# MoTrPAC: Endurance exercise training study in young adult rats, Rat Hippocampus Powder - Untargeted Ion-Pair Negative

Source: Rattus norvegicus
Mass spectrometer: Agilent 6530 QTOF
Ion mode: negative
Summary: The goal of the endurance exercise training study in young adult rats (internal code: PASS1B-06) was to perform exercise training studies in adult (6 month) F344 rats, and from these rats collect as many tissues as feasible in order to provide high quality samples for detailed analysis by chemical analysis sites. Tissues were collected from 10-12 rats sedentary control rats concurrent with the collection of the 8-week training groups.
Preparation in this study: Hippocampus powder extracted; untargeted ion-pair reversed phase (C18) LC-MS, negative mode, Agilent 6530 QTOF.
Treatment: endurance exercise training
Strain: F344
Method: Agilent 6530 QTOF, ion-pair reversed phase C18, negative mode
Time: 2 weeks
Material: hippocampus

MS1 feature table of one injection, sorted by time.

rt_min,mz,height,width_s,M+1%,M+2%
1.49,1134.250,1.4e3,9,45,-
1.49,826.137,1.3e3,11,-,-
1.49,1172.199,1.2e3,6,-,-
1.49,116.073,1.1e3,8,-,-
1.51,627.098,4.1e3,16,22,-
1.51,1092.201,3.3e3,11,31,-
1.51,810.163,2.5e3,11,33,-
1.51,947.089,2.3e3,15,-,-
1.51,931.117,2.1e3,16,38,-
1.51,806.069,2.1e3,16,-,-
1.51,943.077,1.5e3,12,-,-
1.51,993.231,1.5e3,8,-,-
1.51,973.165,1.3e3,10,-,-
1.52,1066.124,3.6e3,14,-,-
1.52,303.014,3.3e3,18,-,-
1.52,601.022,2.6e3,17,-,-
1.52,1029.174,1.9e3,14,-,-
1.52,314.029,1.7e3,15,-,-
1.52,1114.183,1.6e3,9,48,-
1.52,1084.093,1.6e3,13,-,-
1.52,669.144,1.6e3,9,-,-
1.52,1106.078,1.4e3,15,-,-
1.52,965.058,1.3e3,11,-,-
1.52,989.135,1.2e3,10,-,-
1.52,649.079,1.0e3,8,-,-
1.54,318.989,1.5e3,17,-,-
1.54,1104.075,1.2e3,14,-,-
1.54,562.069,1.0e3,18,-,-
1.56,1169.192,4.3e3,15,-,-
1.56,563.069,2.5e3,15,-,-
1.56,1110.088,1.3e3,17,-,-
1.56,1148.125,1.1e3,13,-,-
1.56,901.026,1.1e3,14,-,-
1.56,1089.117,1.0e3,15,-,-
1.57,986.126,4.5e3,12,24,14
1.57,883.059,3.4e3,15,31,-
1.57,742.040,2.7e3,15,-,-
1.57,1165.096,2.4e3,14,-,-
1.57,1072.137,1.8e3,16,54,-
1.57,174.041,1.8e3,12,-,-
1.57,790.099,1.5e3,16,-,-
1.57,923.009,1.5e3,14,-,-
1.59,704.088,4.7e3,15,27,-
1.59,726.070,3.5e3,16,-,-
1.59,1008.107,3.3e3,15,-,-
1.59,1127.144,2.9e3,14,-,-
1.59,1046.057,2.4e3,11,34,-
1.59,889.070,2.2e3,14,-,-
1.59,1171.109,2.2e3,14,44,-
1.59,910.137,1.4e3,13,-,-
1.59,1064.027,1.2e3,14,-,-
1.59,1052.155,1.0e3,12,-,-
1.61,1149.126,3.7e3,14,34,-
1.61,867.088,3.6e3,16,32,-
1.61,585.050,3.2e3,16,15,-
1.61,1024.077,2.6e3,14,-,-
1.61,764.023,2.5e3,13,-,-
1.61,1030.090,2.1e3,16,41,-
1.61,1061.017,1.2e3,9,94,57
1.61,1128.060,1.1e3,13,-,-
1.61,966.000,1.0e3,9,-,-
1.62,460.005,3.1e3,17,-,-
1.62,1187.079,2.4e3,13,-,-
1.62,477.971,1.0e3,22,-,-
1.62,640.971,1.0e3,12,-,-
1.64,905.041,2.4e3,16,-,-
1.64,1068.041,1.8e3,11,30,-
1.64,1052.072,1.5e3,10,-,-
1.64,1094.119,1.4e3,15,-,-
1.64,911.053,1.2e3,11,-,-
1.64,921.013,1.1e3,13,-,-
1.64,1086.012,1.0e3,13,-,-
1.64,1126.057,1.0e3,16,-,-
1.66,239.938,2.7e3,11,-,-
1.66,383.098,2.6e3,9,-,-
1.66,748.053,2.3e3,12,23,-
1.66,644.986,1.5e3,7,-,-
1.66,953.098,1.3e3,16,-,-
1.66,927.025,1.2e3,16,-,-
1.66,969.071,1.2e3,15,-,-
1.66,629.014,1.2e3,14,-,-
1.66,801.975,1.1e3,10,-,-
1.66,987.042,1.1e3,11,-,-
1.67,786.006,2.1e3,9,-,-
1.67,607.034,1.9e3,16,-,-
1.67,623.004,1.9e3,16,-,-
1.67,466.016,1.9e3,8,-,-
1.67,481.988,1.5e3,8,-,-
1.67,770.032,1.5e3,7,-,-
1.67,1084.012,1.5e3,12,-,-
1.67,964.972,1.3e3,5,-,-
1.67,542.001,1.3e3,6,-,-
1.67,1090.022,1.3e3,7,51,-
1.67,59.015,1.2e3,22,-,-
1.67,944.986,1.1e3,11,-,-
1.67,1165.999,1.1e3,13,-,-
1.69,949.006,1.4e3,8,-,-
1.69,400.989,9.9e2,9,-,-
1.72,61.989,1.3e3,16,-,-
1.74,111.020,3.5e3,8,-,-
1.74,243.063,2.8e3,9,-,-
1.76,956.975,1.2e3,10,-,-
1.76,391.131,1.2e3,5,-,-
1.77,491.018,1.2e3,10,-,-
1.81,319.077,2.6e3,6,-,-
1.81,488.013,1.6e3,8,-,-
1.81,375.135,1.6e3,7,-,-
1.81,146.966,1.1e3,33,-,-
1.81,145.062,1.0e3,11,-,-
1.82,148.044,2.6e3,8,-,-
1.82,477.065,1.3e3,6,-,-
1.82,565.996,1.0e3,7,-,-
1.82,588.007,9.9e2,9,-,-
1.84,230.047,2.6e3,7,-,-
1.84,395.062,1.3e3,5,-,-
1.84,306.035,1.3e3,8,-,-
1.84,559.068,1.3e3,5,-,-
1.84,563.997,1.2e3,15,-,-
1.84,570.015,1.0e3,12,-,-
1.86,552.040,1.3e3,8,-,-
1.86,481.997,1.1e3,9,-,-
1.87,470.039,1.5e3,9,-,-
1.87,638.975,1.1e3,21,-,-
1.89,141.017,2.7e3,11,-,-
1.89,234.976,1.2e3,6,-,-
1.89,158.940,1.1e3,16,-,-
1.89,143.991,1.1e3,10,-,-
1.91,556.969,2.5e3,11,-,-
1.91,480.985,1.5e3,24,-,-
1.92,463.013,1.9e3,12,-,-
1.92,474.967,1.7e3,9,-,-
1.94,299.005,1.3e3,9,-,-
1.94,956.972,1.0e3,7,-,-
1.94,984.000,1.0e3,6,-,-
1.97,538.997,1.2e3,18,-,-
1.97,496.975,1.1e3,4,-,-
2.01,397.006,3.9e3,12,-,-
2.01,957.970,1.4e3,66,-,-
2.01,620.998,1.2e3,17,-,-
2.01,594.976,1.1e3,8,-,-
2.02,293.051,4.1e3,8,-,-
2.02,234.958,3.8e3,11,-,-
2.02,375.022,1.3e3,9,-,-
2.02,374.993,1.3e3,13,-,-
2.02,375.052,1.2e3,9,-,-
2.02,194.906,1.2e3,15,-,-
2.02,674.947,9.9e2,13,-,-
2.04,609.059,2.0e3,7,-,-
2.04,473.020,1.9e3,5,-,-
2.04,220.009,1.8e3,13,-,-
2.04,408.989,1.5e3,8,-,-
2.04,533.038,1.4e3,10,-,-
2.04,250.972,1.3e3,9,-,-
2.04,408.959,1.2e3,8,-,-
2.04,430.974,1.1e3,6,-,-
2.06,490.962,1.4e3,12,-,-
2.06,549.015,1.0e3,12,-,-
2.06,577.002,1.0e3,6,-,-
2.07,451.041,2.5e3,8,-,-
2.07,479.007,1.7e3,11,-,-
2.07,321.019,1.6e3,11,-,-
2.07,556.975,1.4e3,9,-,-
2.07,414.978,1.4e3,11,-,-
2.07,490.993,1.4e3,9,-,-
2.07,654.964,1.3e3,10,-,-
2.07,235.957,1.1e3,10,-,-
2.07,736.963,1.1e3,6,-,-
2.07,590.951,1.0e3,7,-,-
2.07,580.984,9.9e2,14,-,-
2.09,496.982,2.2e3,6,-,-
2.09,381.010,1.3e3,23,-,-
2.09,656.957,1.2e3,6,-,-
2.09,492.961,1.0e3,8,-,-
2.09,482.980,1.0e3,8,-,-
2.09,562.986,9.9e2,18,-,-
2.16,236.004,1.7e3,12,-,-
2.16,940.002,1.1e3,45,-,-
2.17,491.136,1.4e3,9,-,-
2.17,562.206,1.3e3,11,-,-
2.17,524.046,1.0e3,6,-,-
2.19,530.190,1.6e3,7,-,-
2.19,568.224,1.2e3,7,-,-
2.21,180.067,3.3e3,7,-,-
2.21,250.951,2.4e3,7,-,-
2.21,480.203,2.0e3,8,-,-
2.21,333.143,1.6e3,6,-,-
2.21,409.130,1.5e3,10,-,-
2.21,639.297,1.2e3,5,-,-
2.21,415.147,1.2e3,9,-,-
2.21,458.101,1.2e3,12,-,-
2.21,573.133,1.1e3,10,-,-
2.21,427.104,1.0e3,8,-,-
2.21,644.210,1.0e3,7,-,-
2.21,633.277,1.0e3,4,-,-
2.22,325.042,1.8e3,11,-,-
2.22,486.221,1.2e3,8,-,-
2.22,536.210,1.2e3,5,-,-
2.22,549.141,1.1e3,6,-,-
2.24,212.090,2.3e3,18,-,-
2.24,304.103,1.2e3,8,-,-
2.24,599.142,1.1e3,20,-,-
2.25,567.115,1.0e3,6,-,-
2.27,546.041,1.5e3,27,-,-
2.29,628.042,1.5e3,25,-,-
2.29,781.118,1.1e3,10,-,-
2.30,534.084,2.3e3,9,-,-
2.30,470.055,1.5e3,25,-,-
2.30,617.113,1.5e3,16,-,-
2.30,376.097,1.3e3,13,-,-
2.30,710.045,1.2e3,11,-,-
2.30,634.064,1.1e3,5,-,-
2.32,541.128,2.3e3,19,-,-
2.32,452.082,1.9e3,26,-,-
2.32,552.057,1.8e3,27,-,-
2.32,370.080,1.8e3,27,-,-
2.32,616.090,1.7e3,8,-,-
2.32,288.077,1.6e3,20,-,-
2.32,424.136,1.5e3,6,-,-
2.34,447.172,3.4e3,11,-,-
2.34,130.945,2.5e3,22,-,-
2.34,605.159,2.4e3,19,-,-
2.34,623.132,1.8e3,20,-,-
2.34,132.924,1.5e3,5,-,-
2.34,699.116,1.3e3,21,-,-
2.34,124.008,1.2e3,13,-,-
2.34,545.142,1.0e3,8,-,-
2.35,594.229,3.3e3,9,-,-
2.35,365.169,2.6e3,13,-,-
2.35,523.156,2.4e3,21,-,-
2.35,600.248,2.1e3,10,-,-
2.35,601.268,1.9e3,6,-,-
2.35,529.174,1.7e3,23,-,-
2.35,716.243,1.6e3,8,-,-
2.35,215.065,1.4e3,18,-,-
2.35,377.121,1.3e3,8,-,-
2.35,688.183,1.3e3,14,-,-
2.35,676.138,1.2e3,7,-,-
2.35,872.231,1.0e3,8,-,-
2.35,682.254,1.0e3,13,-,-
2.35,547.147,1.0e3,19,-,-
2.37,512.226,3.6e3,9,28,-
2.37,518.246,3.5e3,8,-,-
2.37,631.218,2.9e3,10,-,-
2.37,701.092,1.9e3,9,-,-
2.37,796.247,1.9e3,9,40,50
2.37,612.201,1.8e3,16,-,-
2.37,683.274,1.6e3,6,-,-
2.37,117.929,1.4e3,23,-,-
2.37,694.204,1.4e3,17,-,-
2.37,454.214,1.3e3,6,-,-
2.37,626.203,1.2e3,11,-,-
2.37,523.056,1.1e3,9,-,-
2.37,614.199,1.1e3,7,-,-
2.37,641.091,1.1e3,10,-,-
2.37,611.177,1.0e3,14,-,-
2.39,436.242,4.5e3,8,27,-
2.39,478.141,3.6e3,13,25,-
2.39,441.153,3.5e3,12,-,-
2.39,359.149,3.4e3,13,-,-
2.39,643.173,3.3e3,9,38,56
2.39,402.158,3.2e3,11,-,-
2.39,702.292,3.0e3,7,47,-
2.39,589.318,2.9e3,8,-,-
2.39,583.299,2.6e3,7,39,-
2.39,567.188,2.2e3,9,-,-
2.39,530.199,1.9e3,9,-,-
2.39,671.320,1.9e3,7,-,-
2.39,720.264,1.9e3,8,-,-
2.39,459.124,1.7e3,20,-,-
2.39,708.312,1.7e3,6,-,-
2.39,699.105,1.6e3,8,-,-
2.39,765.277,1.5e3,8,-,-
2.39,535.112,1.4e3,12,-,-
2.39,676.232,1.4e3,12,-,-
2.39,524.265,1.3e3,7,-,-
2.39,747.305,1.3e3,6,-,-
2.39,1023.221,1.2e3,7,-,-
2.39,618.221,1.2e3,6,-,-
2.39,705.134,1.2e3,15,-,-
2.39,724.276,1.2e3,5,-,-
2.39,663.190,1.1e3,9,-,-
2.39,606.177,1.1e3,7,-,-
2.39,867.320,1.1e3,6,-,-
2.39,784.294,1.0e3,8,-,-
2.39,517.136,1.0e3,17,-,-
2.40,696.273,4.1e3,8,-,-
2.40,714.244,3.7e3,7,33,-
2.40,558.163,3.4e3,8,-,-
2.40,130.088,3.4e3,7,-,-
2.40,563.168,3.3e3,7,-,-
2.40,472.125,3.2e3,12,-,-
2.40,487.089,3.2e3,5,-,-
2.40,665.302,2.7e3,6,-,-
2.40,564.180,2.4e3,7,-,-
2.40,555.235,2.3e3,9,-,-
2.40,565.181,2.3e3,6,-,-
2.40,543.197,2.1e3,8,-,-
2.40,778.277,1.8e3,7,-,-
2.40,595.338,1.6e3,6,-,-
2.40,448.194,1.6e3,6,-,-
2.40,442.261,1.6e3,8,-,-
2.40,849.349,1.6e3,5,-,-
2.40,490.097,1.5e3,13,-,-
2.40,536.216,1.5e3,8,-,-
2.40,725.174,1.4e3,10,-,-
2.40,815.264,1.4e3,7,-,-
2.40,325.985,1.4e3,11,-,-
2.40,607.292,1.3e3,4,-,-
2.40,719.255,1.2e3,5,-,-
2.40,707.203,1.2e3,10,-,-
2.40,610.199,1.1e3,11,-,-
2.40,984.298,1.1e3,5,-,-
2.40,583.154,9.9e2,6,-,-
2.42,430.076,3.1e3,11,37,52
2.42,289.184,2.5e3,13,-,-
2.42,559.165,2.2e3,7,-,-
2.42,110.025,2.0e3,13,-,-
2.42,647.177,1.7e3,11,-,-
2.42,649.191,1.5e3,10,-,-
2.42,827.215,1.5e3,10,-,-
2.42,696.124,1.3e3,6,-,-
2.42,665.155,1.2e3,8,-,-
2.42,569.187,1.2e3,6,-,-
2.42,436.095,1.2e3,6,-,-
2.42,114.934,1.1e3,24,-,-
2.44,625.201,4.4e3,9,-,-
2.44,359.003,4.1e3,15,-,-
2.44,494.108,2.1e3,13,-,-
2.44,111.021,1.6e3,9,-,-
2.44,574.097,1.4e3,12,-,-
2.44,878.251,1.3e3,7,-,-
2.44,702.089,1.2e3,7,-,-
2.44,200.056,1.2e3,5,-,-
2.44,687.158,1.2e3,23,-,-
2.44,524.158,1.2e3,13,-,-
2.44,831.228,1.1e3,10,-,-
2.44,428.075,1.1e3,10,-,-
2.44,565.032,1.1e3,7,-,-
2.44,640.166,1.1e3,7,-,-
2.44,637.234,1.0e3,7,-,-
2.45,509.112,3.7e3,9,32,-
2.45,325.065,3.1e3,7,-,-
2.45,360.997,2.8e3,14,-,-
2.45,534.074,2.1e3,14,-,-
2.45,540.042,2.0e3,11,32,-
2.45,512.079,2.0e3,14,-,-
2.45,99.926,2.0e3,12,-,-
2.45,662.187,1.9e3,11,-,-
2.45,572.099,1.9e3,13,-,-
2.45,560.146,1.8e3,11,-,-
2.45,536.058,1.5e3,13,-,-
2.45,656.174,1.4e3,8,-,-
2.45,588.064,1.4e3,6,-,-
2.45,500.124,1.3e3,14,-,-
2.45,616.073,1.2e3,7,-,-
2.45,342.986,1.1e3,10,-,-
2.45,612.048,1.1e3,9,-,-
2.45,688.188,1.1e3,9,-,-
2.45,514.075,1.0e3,10,-,-
2.47,554.128,2.8e3,15,-,-
2.47,543.050,2.8e3,7,-,-
2.47,576.109,2.3e3,15,-,-
2.47,545.047,1.7e3,7,-,-
2.47,674.146,1.4e3,8,-,-
2.47,585.100,1.3e3,11,-,-
2.47,591.113,1.3e3,7,-,-
2.47,760.162,1.1e3,5,-,-
2.47,570.010,1.1e3,8,-,-
2.49,401.051,2.6e3,10,-,-
2.49,441.006,2.3e3,12,-,-
2.49,407.067,1.5e3,16,-,-
2.49,483.055,1.3e3,10,-,-
2.49,592.081,1.1e3,9,-,-
2.50,134.047,2.0e3,14,-,-
2.50,429.050,1.2e3,12,-,-
2.50,658.114,1.0e3,8,-,-
2.52,423.034,2.4e3,13,-,-
2.52,523.007,1.6e3,18,-,-
2.52,516.991,1.1e3,9,-,-
2.54,505.037,1.8e3,13,-,-
2.54,581.015,1.2e3,8,-,-
2.57,621.000,1.4e3,13,-,-
2.59,474.968,1.4e3,21,-,-
2.59,734.924,1.1e3,9,-,-
2.59,574.949,1.1e3,21,-,-
2.60,1155.975,3.3e3,4,-,-
2.60,1062.017,3.3e3,4,-,-
2.60,965.999,2.7e3,4,-,-
2.60,805.986,2.4e3,4,-,-
2.60,1122.961,2.2e3,3,-,-
2.60,556.970,2.1e3,19,-,-
2.60,463.012,2.0e3,12,-,-
2.60,456.995,1.2e3,26,-,-
2.60,392.965,1.0e3,10,-,-
2.62,480.985,2.1e3,17,-,-
2.62,217.003,1.9e3,36,-,-
2.62,638.971,1.8e3,19,-,-
2.62,614.921,1.3e3,15,-,-
2.62,576.938,1.1e3,11,-,-
2.62,714.960,1.1e3,12,-,-
